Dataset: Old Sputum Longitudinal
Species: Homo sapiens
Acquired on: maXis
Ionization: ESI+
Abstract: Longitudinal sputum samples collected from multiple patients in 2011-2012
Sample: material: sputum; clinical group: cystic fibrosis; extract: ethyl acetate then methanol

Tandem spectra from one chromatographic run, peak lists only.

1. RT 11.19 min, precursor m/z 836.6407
pk 115.106 2895,
pk 133.077 2632,
pk 173.072 5131,
pk 184.066 2544,
pk 185.072 2280,
pk 185.129 3115,
pk 202.090 2236,
pk 203.160 2192,
pk 208.033 2412,
pk 208.995 2149,
pk 219.172 2280,
pk 221.079 3156,
pk 223.160 2192,
pk 240.086 2280,
pk 245.150 2192,
pk 267.002 2149,
pk 280.284 2676,
pk 281.052 2149,
pk 282.052 2324,
pk 296.110 2368,
pk 300.060 2544,
pk 355.063 9999,
pk 357.065 3816,
pk 361.267 2983,
pk 389.299 4428,
pk 398.730 2500,
pk 431.087 3115,
pk 432.113 2368,
pk 438.793 2324,
pk 478.311 2149,
pk 653.532 4255,
pk 770.642 2192,
pk 776.572 3420,
pk 777.532 3552,
pk 777.652 2236,
pk 778.538 3420

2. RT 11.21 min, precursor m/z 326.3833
pk 120.138 8676,
pk 123.126 7645,
pk 128.945 7499,
pk 129.979 6765,
pk 141.090 9999,
pk 187.961 5294,
pk 200.101 7942,
pk 245.880 8379,
pk 261.890 7645,
pk 279.901 7499,
pk 286.800 4265,
pk 292.012 6911,
pk 292.175 5588,
pk 295.918 4117,
pk 301.115 7942,
pk 307.149 6322,
pk 307.253 1764,
pk 309.174 5000,
pk 323.977 6322,
pk 324.167 5882

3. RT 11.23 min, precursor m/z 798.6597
pk 84.101 948,
pk 122.926 832,
pk 149.034 932,
pk 163.996 799,
pk 184.067 9999,
pk 185.072 1980,
pk 194.997 2230,
pk 196.066 1031,
pk 219.154 848,
pk 255.220 765,
pk 260.157 1164,
pk 337.264 799,
pk 339.167 898,
pk 354.131 799,
pk 362.999 799,
pk 363.125 765,
pk 365.129 782,
pk 412.287 799,
pk 417.243 799,
pk 429.301 1065,
pk 459.249 1365,
pk 472.901 782,
pk 537.277 815,
pk 551.402 765,
pk 560.493 782,
pk 660.586 865,
pk 711.521 915,
pk 712.545 1282,
pk 736.541 915,
pk 737.535 1098,
pk 738.549 1131,
pk 747.483 848,
pk 788.606 882,
pk 795.595 1780,
pk 796.523 765,
pk 796.623 1814

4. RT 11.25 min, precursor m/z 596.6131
pk 117.084 1273,
pk 132.986 1336,
pk 149.043 1646,
pk 166.087 2174,
pk 173.090 1522,
pk 183.101 2112,
pk 216.765 1490,
pk 221.069 1273,
pk 239.089 1490,
pk 241.104 1367,
pk 248.209 1616,
pk 253.275 1708,
pk 267.008 1490,
pk 267.785 1864,
pk 287.009 2018,
pk 311.288 8320,
pk 312.318 9999,
pk 313.325 3104,
pk 340.348 2826,
pk 341.023 1367,
pk 341.355 1678,
pk 355.067 1802,
pk 356.065 2640,
pk 357.060 1429,
pk 357.350 1398,
pk 374.071 1429,
pk 402.992 1490,
pk 411.435 1770,
pk 411.758 1273,
pk 415.022 2546,
pk 421.214 1273,
pk 429.271 1273,
pk 593.395 1894,
pk 594.273 1770,
pk 594.578 1708,
pk 594.666 1522

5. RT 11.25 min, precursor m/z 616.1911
pk 150.038 513,
pk 151.037 740,
pk 167.047 483,
pk 221.078 805,
pk 222.080 876,
pk 223.076 518,
pk 224.082 473,
pk 239.091 961,
pk 240.089 881,
pk 241.088 2330,
pk 242.090 1439,
pk 281.049 468,
pk 282.053 529,
pk 284.042 624,
pk 287.004 750,
pk 299.054 735,
pk 300.057 1062,
pk 301.055 2003,
pk 302.053 493,
pk 355.068 3069,
pk 356.068 5253,
pk 357.064 8046,
pk 358.064 9999,
pk 359.063 2829,
pk 360.063 659,
pk 361.066 458,
pk 375.079 760,
pk 418.031 845,
pk 491.042 1017,
pk 492.045 865,
pk 493.061 579,
pk 579.112 498,
pk 580.118 790,
pk 582.120 438,
pk 613.181 2079,
pk 614.182 2340

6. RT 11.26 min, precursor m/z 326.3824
pk 90.039 1482,
pk 101.974 463,
pk 107.956 2778,
pk 135.036 4074,
pk 138.145 4260,
pk 149.092 4443,
pk 154.870 3982,
pk 177.860 5278,
pk 184.110 1482,
pk 184.199 3889,
pk 186.213 9999,
pk 191.025 3239,
pk 199.125 4721,
pk 209.110 3610,
pk 222.180 3332,
pk 286.304 3425,
pk 309.157 4536,
pk 310.140 2037

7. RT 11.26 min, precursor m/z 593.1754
pk 104.099 1254,
pk 115.067 1516,
pk 129.981 1312,
pk 167.056 1778,
pk 204.185 1720,
pk 219.115 1224,
pk 266.997 1720,
pk 268.287 1487,
pk 269.004 1341,
pk 278.993 1371,
pk 281.050 1254,
pk 283.038 1195,
pk 283.260 2127,
pk 285.004 1866,
pk 286.010 1661,
pk 298.982 1632,
pk 310.333 1371,
pk 311.115 1428,
pk 311.259 1399,
pk 311.290 3759,
pk 312.321 9999,
pk 313.324 1749,
pk 328.335 1312,
pk 339.148 1399,
pk 339.321 1457,
pk 344.973 2303,
pk 345.953 1312,
pk 355.071 3586,
pk 356.219 1283,
pk 363.257 1254,
pk 371.102 2070,
pk 416.036 1371,
pk 487.940 1224,
pk 525.298 1487,
pk 566.139 1283,
pk 591.386 1254

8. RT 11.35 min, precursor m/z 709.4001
pk 159.136 3913,
pk 164.004 2795,
pk 173.073 3230,
pk 184.073 3291,
pk 187.108 3603,
pk 203.183 3166,
pk 210.202 2856,
pk 213.108 3850,
pk 223.145 3354,
pk 233.085 3603,
pk 237.173 3105,
pk 246.139 3044,
pk 261.069 3603,
pk 269.230 4597,
pk 292.206 2610,
pk 296.315 3540,
pk 299.061 4038,
pk 304.147 2856,
pk 329.212 2610,
pk 340.208 3230,
pk 341.895 2920,
pk 349.798 2920,
pk 361.272 2795,
pk 365.289 3354,
pk 406.117 3166,
pk 419.234 3230,
pk 435.286 2920,
pk 445.284 3230,
pk 528.468 9999,
pk 573.220 3415,
pk 652.466 6332,
pk 654.462 3044,
pk 655.405 3166,
pk 659.134 2856,
pk 669.237 2795,
pk 706.889 3044

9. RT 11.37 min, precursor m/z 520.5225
pk 51.001 944,
pk 128.090 1195,
pk 156.987 519,
pk 193.046 739,
pk 212.052 519,
pk 236.232 550,
pk 252.266 1745,
pk 255.210 597,
pk 256.270 802,
pk 262.176 613,
pk 264.096 644,
pk 264.262 9999,
pk 264.892 503,
pk 265.266 1855,
pk 266.265 691,
pk 267.291 629,
pk 282.271 1636,
pk 282.299 1069,
pk 283.284 723,
pk 285.305 535,
pk 292.988 566,
pk 296.106 975,
pk 298.301 676,
pk 311.294 802,
pk 313.203 786,
pk 343.131 582,
pk 375.242 487,
pk 398.491 707,
pk 424.860 582,
pk 425.262 818,
pk 448.299 566,
pk 502.500 487,
pk 503.492 472,
pk 509.487 802,
pk 517.222 566,
pk 517.390 723

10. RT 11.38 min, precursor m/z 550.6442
pk 102.058 1029,
pk 133.082 933,
pk 144.074 1012,
pk 145.077 740,
pk 145.953 756,
pk 186.121 997,
pk 227.124 740,
pk 261.130 852,
pk 263.193 675,
pk 268.291 756,
pk 280.220 868,
pk 282.276 595,
pk 296.287 804,
pk 299.064 836,
pk 312.165 498,
pk 313.177 9999,
pk 314.173 2074,
pk 315.175 611,
pk 354.194 595,
pk 355.060 707,
pk 376.368 820,
pk 407.196 595,
pk 437.247 514,
pk 451.240 514,
pk 473.216 498,
pk 477.249 756,
pk 507.289 868,
pk 534.522 595,
pk 546.948 643,
pk 548.602 547

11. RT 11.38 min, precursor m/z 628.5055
pk 72.020 1356,
pk 133.077 810,
pk 155.172 810,
pk 181.045 769,
pk 198.110 789,
pk 203.169 769,
pk 264.261 789,
pk 283.169 890,
pk 283.257 1437,
pk 286.176 729,
pk 313.274 890,
pk 338.950 870,
pk 340.733 810,
pk 349.347 1073,
pk 355.075 870,
pk 374.121 870,
pk 387.257 688,
pk 417.982 870,
pk 425.143 870,
pk 435.257 830,
pk 443.309 890,
pk 489.294 1295,
pk 489.572 810,
pk 501.329 1093,
pk 503.318 810,
pk 522.721 709,
pk 526.494 911,
pk 556.116 749,
pk 560.497 9999,
pk 561.373 810,
pk 561.498 7045,
pk 562.507 1396,
pk 563.501 951,
pk 607.357 709,
pk 625.310 911,
pk 626.313 911

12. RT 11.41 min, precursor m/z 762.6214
pk 124.994 1014,
pk 147.150 1272,
pk 148.044 945,
pk 164.001 1821,
pk 169.196 945,
pk 184.067 9999,
pk 185.071 1719,
pk 186.072 945,
pk 191.122 945,
pk 217.176 893,
pk 222.142 1151,
pk 225.036 893,
pk 226.041 911,
pk 230.148 980,
pk 239.092 893,
pk 241.090 997,
pk 244.164 980,
pk 283.176 1014,
pk 300.056 1649,
pk 301.051 893,
pk 311.277 1014,
pk 324.214 1031,
pk 339.279 1134,
pk 355.067 1478,
pk 371.095 997,
pk 415.039 1272,
pk 429.095 1546,
pk 430.081 1357,
pk 442.936 980,
pk 503.934 911,
pk 505.103 1306,
pk 709.372 980,
pk 759.566 962,
pk 760.527 1357,
pk 760.627 1666,
pk 762.611 1151
